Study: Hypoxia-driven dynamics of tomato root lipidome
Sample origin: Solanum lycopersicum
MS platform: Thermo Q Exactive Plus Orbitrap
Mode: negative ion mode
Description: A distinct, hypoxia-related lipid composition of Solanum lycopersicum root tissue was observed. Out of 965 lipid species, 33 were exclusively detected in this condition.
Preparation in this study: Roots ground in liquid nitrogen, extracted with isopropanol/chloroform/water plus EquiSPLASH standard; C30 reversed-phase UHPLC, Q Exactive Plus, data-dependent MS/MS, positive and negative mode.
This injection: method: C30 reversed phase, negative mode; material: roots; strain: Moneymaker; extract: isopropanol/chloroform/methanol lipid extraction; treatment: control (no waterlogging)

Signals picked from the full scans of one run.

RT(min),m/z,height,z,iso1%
24.54,338.8576,6.8e4,-,-
24.54,127.0386,6.5e4,-,-
24.54,134.9205,5.7e4,-,-
24.56,258.9007,4.3e5,-,-
24.56,118.9228,2.6e5,-,-
24.56,112.9802,2.2e5,-,-
24.56,114.9327,2.0e5,-,-
24.56,117.9177,1.9e5,-,-
24.56,130.9277,1.2e5,-,-
24.56,188.8870,8.0e4,-,-
24.58,113.0221,1.7e5,-,-
24.58,112.9444,1.5e5,-,-
24.58,145.9300,9.8e4,-,-
24.58,160.8916,7.7e4,-,-
24.60,112.9456,2.0e5,-,-
24.60,101.9323,1.8e5,-,-
24.60,100.9245,1.5e5,-,-
24.60,100.9447,6.9e4,-,-
24.60,118.9352,6.8e4,-,-
24.69,113.0239,1.8e5,-,-
24.69,158.9897,1.1e5,-,-
24.70,112.9802,2.5e5,-,-
24.70,113.0225,2.3e5,-,-
24.70,182.9877,1.2e5,-,-
24.72,627.5723,2.7e5,1,49
24.72,330.8569,1.1e5,1,12
24.72,145.9256,6.1e4,-,-
24.74,100.9245,1.6e5,1,9
24.74,136.8904,1.6e5,-,-
24.74,160.9782,8.1e4,-,-
24.74,127.0387,6.2e4,-,-
24.74,134.9205,6.0e4,-,-
24.76,112.9445,1.8e5,-,-
24.76,118.9255,1.3e5,-,-
24.77,160.9727,2.2e5,-,-
24.77,332.8549,6.6e4,-,-
24.78,133.9223,2.7e5,1,11
24.78,142.9278,2.6e5,-,-
24.79,101.9323,1.7e5,1,7
24.79,131.9143,1.2e5,1,10
24.80,113.0231,2.5e5,-,-
24.80,112.9809,2.0e5,-,-
24.81,114.9327,2.2e5,-,-
24.81,196.9211,8.0e4,-,-
24.84,433.3687,1.5e5,1,37
24.86,885.6828,2.7e5,1,59
24.86,138.0184,1.6e5,-,-
24.86,873.6829,8.8e4,1,61
24.86,127.0387,7.2e4,-,-
24.87,235.0847,8.7e4,-,-
24.89,294.9503,1.9e5,1,11
24.90,227.9814,1.2e5,-,-
24.92,287.8661,7.7e4,-,-
24.93,290.8656,1.3e5,-,-
24.93,214.9087,7.6e4,-,-
24.93,117.9237,6.0e4,-,-
24.95,271.0160,3.7e5,-,-
24.95,213.9101,2.6e5,-,-
24.95,280.8983,1.5e5,1,12
24.95,158.9897,9.5e4,-,-
24.95,317.0057,7.9e4,-,-
24.95,286.8653,6.1e4,-,-
24.95,300.0676,5.5e4,-,-
24.95,397.8888,5.3e4,-,-
24.96,197.9625,2.2e5,-,-
24.96,112.9456,2.0e5,-,-
24.96,210.9158,1.3e5,-,-
24.96,259.9006,1.1e5,-,-
24.96,288.8649,9.9e4,-,-
24.96,319.8727,9.2e4,-,-
24.96,284.8671,8.3e4,-,-
24.96,134.9205,7.3e4,-,-
24.96,292.8678,6.7e4,-,-
24.97,113.0226,2.4e5,-,-
24.97,200.8582,1.6e5,-,-
24.99,113.0215,7.7e4,-,-
25.01,146.9223,1.3e5,-,-
25.05,868.6800,5.5e4,1,53
25.07,112.9802,2.0e5,-,-
25.09,239.0594,1.0e5,-,-
25.10,313.0786,7.1e4,-,-
25.10,165.0399,5.8e4,-,-
25.17,218.8774,1.8e5,-,-
25.17,899.6983,1.3e5,1,58
25.17,196.8782,6.0e4,-,-
25.17,192.8896,5.4e4,-,-
25.20,216.8791,3.2e5,-,-
25.20,219.8781,3.1e5,-,-
25.20,224.8798,2.1e5,-,-
25.20,221.8783,1.9e5,-,-
25.20,188.8870,1.0e5,-,-
25.20,160.8916,7.5e4,-,-
25.20,146.9648,6.8e4,-,-
25.20,186.8872,6.6e4,-,-
25.20,341.8573,6.3e4,-,-
25.20,190.8587,5.5e4,-,-
25.22,294.9503,1.9e5,-,-
25.22,243.9528,6.0e4,-,-
25.28,887.6984,3.9e5,1,51
25.28,146.9223,1.4e5,-,-
25.28,856.6802,8.4e4,1,50
25.29,731.6351,3.6e5,1,53
25.31,113.0227,2.6e5,-,-
25.32,112.9808,2.0e5,-,-
25.33,112.9448,2.2e5,-,-
25.35,667.6036,6.2e4,1,56
25.41,112.9455,2.2e5,-,-
25.41,112.9875,2.1e5,-,-
25.41,336.8556,1.9e5,1,15
25.41,200.8582,1.6e5,-,-
25.41,334.8547,1.3e5,-,-
25.41,210.9158,1.3e5,-,-
25.42,213.9101,2.7e5,-,-
25.42,112.9801,2.6e5,-,-
25.42,118.9228,2.6e5,-,-
25.42,227.9814,1.6e5,-,-
25.42,100.9245,1.3e5,-,-
25.42,335.8560,9.3e4,-,-
25.42,214.9087,8.2e4,-,-
25.42,286.8653,6.1e4,-,-
25.42,274.8958,5.7e4,-,-
25.43,258.9007,4.0e5,-,-
25.43,149.9357,3.4e5,-,-
25.43,113.0230,2.9e5,-,-
25.43,197.9625,2.7e5,-,-
25.43,142.9278,2.2e5,-,-
25.43,330.8570,1.2e5,1,15
25.43,176.9124,5.5e4,-,-
25.45,259.9006,9.3e4,-,-
25.45,117.0544,5.6e4,-,-
25.48,112.9808,1.7e5,-,-
25.49,112.9458,2.1e5,-,-
25.49,319.8727,7.4e4,-,-
25.50,280.8983,1.5e5,-,-
25.50,100.9447,6.1e4,-,-
25.50,239.0595,5.9e4,-,-
25.51,180.9722,1.4e5,-,-
25.51,284.8671,9.8e4,-,-
25.51,300.0676,5.5e4,-,-
25.53,317.0058,8.4e4,-,-
25.53,289.8663,5.9e4,-,-
25.54,112.9445,1.8e5,-,-
25.54,333.8560,1.2e5,-,-
25.54,338.8577,7.1e4,-,-
25.54,332.8549,7.0e4,-,-
25.55,135.8936,7.5e4,-,-
25.57,113.0237,2.1e5,-,-
25.57,150.8884,5.4e4,-,-
25.58,214.8510,8.8e4,-,-
25.58,214.8459,7.3e4,-,-
25.60,210.8483,1.5e5,-,-
25.60,209.8493,1.4e5,-,-
25.60,882.6957,1.1e5,1,42
25.60,211.8501,8.8e4,-,-
25.61,113.0225,2.5e5,-,-
25.61,206.8502,1.3e5,-,-
25.61,146.9223,1.2e5,-,-
25.67,913.7142,3.5e5,1,67
25.73,113.0230,2.7e5,-,-
25.73,887.6981,1.4e5,1,59
25.74,158.9899,1.1e5,-,-
25.76,112.9802,2.3e5,-,-
25.76,336.8556,2.0e5,-,-
25.76,334.8547,1.4e5,-,-
25.76,333.8559,1.2e5,-,-
25.76,259.9005,8.2e4,-,-
25.76,335.8560,7.9e4,-,-
25.76,128.0340,7.7e4,-,-
25.78,113.0234,2.2e5,-,-
25.80,338.8577,7.3e4,-,-
25.81,258.9007,3.6e5,-,-
25.81,200.8582,1.4e5,-,-
25.81,330.8569,9.8e4,-,-
25.81,145.9301,6.5e4,-,-
25.82,113.0228,2.4e5,-,-
25.84,239.0595,6.9e4,-,-
25.84,313.0786,5.3e4,-,-
25.87,219.8782,4.3e5,-,-
25.87,216.8791,4.0e5,-,-
25.87,221.8783,2.5e5,-,-
25.87,218.8774,2.3e5,-,-
25.87,190.8876,2.0e5,-,-
25.87,147.9200,8.0e4,-,-
25.87,192.8896,7.6e4,-,-
25.87,129.9745,6.0e4,-,-
25.87,158.8921,6.0e4,-,-
25.87,164.8944,6.0e4,-,-
25.90,220.8770,3.9e5,-,-
25.90,180.9722,3.6e5,-,-
25.90,149.9357,3.6e5,-,-
25.90,224.8798,2.6e5,-,-
25.90,261.9142,1.8e5,1,7
25.90,162.8924,1.5e5,-,-
25.90,146.9222,1.4e5,-,-
25.90,146.9648,1.3e5,-,-
25.90,188.8870,1.2e5,-,-
25.90,163.8393,1.2e5,-,-
25.90,293.0492,1.2e5,-,-
25.90,154.9726,1.2e5,-,-
25.90,187.8880,1.2e5,-,-
